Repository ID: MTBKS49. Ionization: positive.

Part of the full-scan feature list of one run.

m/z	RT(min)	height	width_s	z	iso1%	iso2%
572.465	14.79	4.4e1	5	-	-	-
777.442	14.80	7.2e1	12	-	-	-
819.494	14.80	5.1e1	12	-	-	-
612.462	14.80	3.9e1	3	-	-	-
685.278	14.81	6.6e1	3	-	-	-
573.491	14.81	4.3e1	4	1	47	-
317.209	14.81	4.2e1	4	-	-	-
739.495	14.81	4.0e1	6	-	-	-
270.281	14.82	1.1e2	9	1	25	-
801.466	14.82	9.4e1	10	-	-	-
745.467	14.82	7.3e1	3	-	-	-
284.285	14.82	6.5e1	9	-	-	-
705.432	14.82	4.6e1	4	-	-	-
655.403	14.82	3.9e1	7	-	-	-
598.403	14.82	3.9e1	6	-	-	-
657.292	14.82	3.9e1	5	-	-	-
583.431	14.83	1.3e2	5	-	-	-
573.483	14.83	5.6e1	14	1	36	-
597.487	14.84	5.1e1	3	-	-	-
759.444	14.84	4.7e1	2	-	-	-
383.254	14.84	4.6e1	14	-	-	-
382.246	14.84	3.8e1	6	-	-	-
649.413	14.85	6.4e1	10	-	-	-
634.426	14.85	5.0e1	6	-	-	-
897.526	14.85	3.9e1	6	-	-	-
611.456	14.86	8.7e1	9	-	-	-
755.450	14.86	7.4e1	4	-	-	-
632.402	14.86	5.6e1	8	-	-	-
785.487	14.87	1.4e2	9	1	60	-
584.444	14.87	7.1e1	7	-	-	-
671.288	14.87	5.9e1	9	-	-	-
655.276	14.87	5.8e1	4	-	-	-
634.420	14.88	4.5e1	6	-	-	-
101.505	14.88	3.9e1	6	-	-	-
786.480	14.88	7.3e1	4	-	-	-
824.544	14.88	4.3e1	7	-	-	-
780.549	14.88	4.2e1	5	-	-	-
724.474	14.88	3.7e1	8	-	-	-
450.272	14.89	7.6e1	12	-	-	-
841.520	14.89	4.2e1	5	-	-	-
665.410	14.89	4.1e1	5	-	-	-
657.290	14.89	3.8e1	3	-	-	-
571.467	14.90	1.1e2	4	1	39	-
149.024	14.90	8.2e1	64	-	-	-
487.222	14.90	7.8e1	9	-	-	-
243.883	14.90	7.3e1	13	-	-	-
472.249	14.90	5.9e1	17	-	-	-
729.450	14.90	5.2e1	8	-	-	-
732.554	14.90	4.1e1	4	-	-	-
830.521	14.90	4.1e1	2	-	-	-
338.276	14.91	1.2e2	12	1	23	-
745.473	14.91	8.5e1	3	-	-	-
432.260	14.91	6.0e1	18	-	-	-
315.194	14.91	4.4e1	8	-	-	-
281.246	14.91	4.2e1	7	-	-	-
804.495	14.91	4.2e1	6	-	-	-
608.268	14.92	1.5e2	5	-	-	-
748.478	14.92	1.0e2	9	-	-	-
846.504	14.92	7.6e1	10	-	-	-
749.468	14.92	4.2e1	4	-	-	-
610.436	14.92	4.0e1	7	-	-	-
861.475	14.93	4.9e1	5	1	58	-
336.326	14.93	4.8e1	3	-	-	-
756.478	14.93	4.2e1	5	-	-	-
841.545	14.93	5.4e1	6	-	-	-
489.361	14.93	4.7e1	3	-	-	-
245.879	14.93	4.3e1	11	-	-	-
845.504	14.94	1.3e2	13	-	-	-
354.336	14.94	1.0e2	8	1	26	-
337.170	14.94	5.0e1	4	-	-	-
740.519	14.94	3.7e1	5	-	-	-
145.956	14.94	3.6e1	18	-	-	-
336.322	14.95	5.1e1	3	-	-	-
425.375	14.95	4.2e1	9	-	-	-
988.613	14.96	5.2e1	11	-	-	-
774.525	14.96	3.8e1	4	-	-	-
1229.530	14.97	6.9e1	5	-	-	-
385.346	14.97	6.2e1	13	-	-	-
680.183	14.97	5.1e1	4	-	-	-
762.200	14.97	3.9e1	4	-	-	-
658.267	14.98	4.5e1	2	-	-	-
855.517	14.98	4.1e1	12	-	-	-
367.335	14.98	4.1e1	4	-	-	-
1279.502	14.99	1.3e2	9	1	88	53
660.251	14.99	1.2e2	7	-	-	-
1229.551	14.99	7.7e1	7	1	78	45
748.491	14.99	7.1e1	4	-	-	-
628.486	14.99	5.9e1	5	-	-	-
1297.475	14.99	4.7e1	7	1	72	96
1309.562	14.99	4.2e1	7	-	-	-
723.267	14.99	4.1e1	7	-	-	-
763.195	14.99	3.9e1	4	-	-	-
699.272	14.99	1.6e2	10	1	57	107
1861.812	14.99	1.3e2	8	1	119	78
1273.535	14.99	9.5e1	8	1	88	-
1255.513	14.99	9.2e1	4	-	-	-
720.259	14.99	8.4e1	5	-	-	-
682.263	14.99	7.7e1	9	-	-	-
1007.534	14.99	7.6e1	5	-	-	-
693.278	14.99	6.9e1	3	-	-	-
626.462	14.99	6.8e1	7	3	141	-
731.256	14.99	6.1e1	9	-	-	-
727.173	14.99	5.4e1	11	-	-	-
1308.524	14.99	3.8e1	3	-	-	-
737.274	15.00	9.4e1	10	-	-	-
692.274	15.00	9.3e1	9	-	-	-
1069.538	15.00	8.5e1	9	1	67	-
707.262	15.00	5.9e1	5	-	-	-
611.270	15.00	5.3e1	3	-	-	-
1272.527	15.00	4.4e1	8	-	-	-
736.268	15.00	4.3e1	6	-	-	-
719.264	15.01	1.9e2	10	1	51	-
708.271	15.01	1.8e2	9	1	58	-
619.261	15.01	1.8e2	6	-	-	-
710.283	15.01	1.2e2	9	-	-	-
660.244	15.01	1.1e2	13	-	-	-
691.262	15.01	9.9e1	6	-	-	-
742.278	15.01	7.4e1	8	-	-	-
675.259	15.01	7.2e1	8	-	-	-
354.330	15.01	7.2e1	6	-	-	-
1307.529	15.01	5.9e1	8	1	65	-
706.283	15.01	5.7e1	7	-	-	-
684.257	15.01	5.4e1	8	-	-	-
733.277	15.01	5.3e1	3	-	-	-
1347.449	15.01	4.0e1	7	-	-	-
622.547	15.02	1.5e2	9	-	-	-
600.424	15.02	1.3e2	14	-	-	-
715.264	15.02	9.6e1	8	-	-	-
1007.546	15.02	8.9e1	4	1	66	-
771.509	15.02	7.7e1	8	-	-	-
1289.532	15.02	7.3e1	7	1	94	-
1244.056	15.02	7.2e1	7	-	-	-
722.276	15.02	7.1e1	10	-	-	-
729.174	15.02	6.5e1	10	1	47	-
743.261	15.02	6.3e1	6	-	-	-
607.285	15.02	5.4e1	10	-	-	-
762.501	15.02	5.0e1	7	-	-	-
725.465	15.02	4.5e1	4	-	-	-
489.351	15.02	4.4e1	5	-	-	-
713.293	15.02	4.3e1	5	-	-	-
1091.516	15.02	4.2e1	10	1	82	-
581.417	15.03	1.3e2	8	1	49	-
627.480	15.03	1.2e2	9	-	-	-
668.258	15.03	1.1e2	9	-	-	-
1255.528	15.03	9.8e1	9	1	107	-
717.270	15.03	9.4e1	12	-	-	-
100.012	15.03	8.1e1	42	-	-	-
613.473	15.03	6.3e1	5	-	-	-
645.413	15.03	6.2e1	7	1	46	-
101.009	15.03	5.9e1	39	-	-	-
506.194	15.03	5.8e1	13	-	-	-
1276.563	15.03	5.8e1	9	-	-	-
1271.517	15.03	4.9e1	6	-	-	-
680.295	15.03	4.2e1	5	-	-	-
531.381	15.03	4.2e1	4	-	-	-
759.263	15.03	4.0e1	6	1	76	-
504.243	15.03	3.9e1	6	2	59	-
680.189	15.03	3.9e1	4	-	-	-
741.265	15.03	3.8e1	5	-	-	-
986.609	15.04	1.8e2	10	1	56	-
743.479	15.04	1.7e2	8	1	52	-
726.279	15.04	1.4e2	9	-	-	-
705.275	15.04	1.3e2	8	-	-	-
709.267	15.04	1.1e2	6	-	-	-
1399.764	15.04	7.0e1	6	1	91	-
1291.549	15.04	6.1e1	9	1	68	-
716.256	15.04	5.5e1	5	-	-	-
743.274	15.04	5.3e1	5	-	-	-
607.275	15.04	4.9e1	4	-	-	-
725.477	15.04	4.4e1	9	-	-	-
409.195	15.04	4.4e1	6	-	-	-
541.387	15.04	4.2e1	6	-	-	-
1314.568	15.04	3.7e1	4	-	-	-
721.274	15.04	1.5e2	7	-	-	-
581.424	15.04	1.3e2	5	1	48	-
810.544	15.04	1.0e2	12	-	-	-
665.268	15.04	9.6e1	9	1	51	-
681.258	15.04	7.6e1	6	-	-	-
728.295	15.04	7.1e1	10	-	-	-
738.278	15.04	6.8e1	10	-	-	-
338.279	15.04	6.7e1	3	-	-	-
698.269	15.04	5.3e1	10	-	-	-
820.474	15.04	4.4e1	5	-	-	-
623.724	15.05	1.4e2	6	-	-	-
683.270	15.05	9.3e1	10	-	-	-
101.507	15.05	6.0e1	39	-	-	-
811.524	15.05	5.4e1	8	-	-	-
753.279	15.05	4.8e1	3	-	-	-
758.276	15.05	3.9e1	8	-	-	-
640.284	15.06	9.3e1	12	-	-	-
761.491	15.06	8.9e1	8	-	-	-
735.259	15.06	7.7e1	10	-	-	-
693.271	15.07	6.7e1	5	-	-	-
601.424	15.07	6.0e1	13	-	-	-
803.481	15.08	1.6e2	7	-	-	-
678.194	15.08	7.6e1	6	-	-	-
697.272	15.08	6.0e1	4	-	-	-
1384.800	15.08	4.2e1	3	-	-	-
145.955	15.08	4.1e1	21	-	-	-
822.541	15.09	7.7e1	8	-	-	-
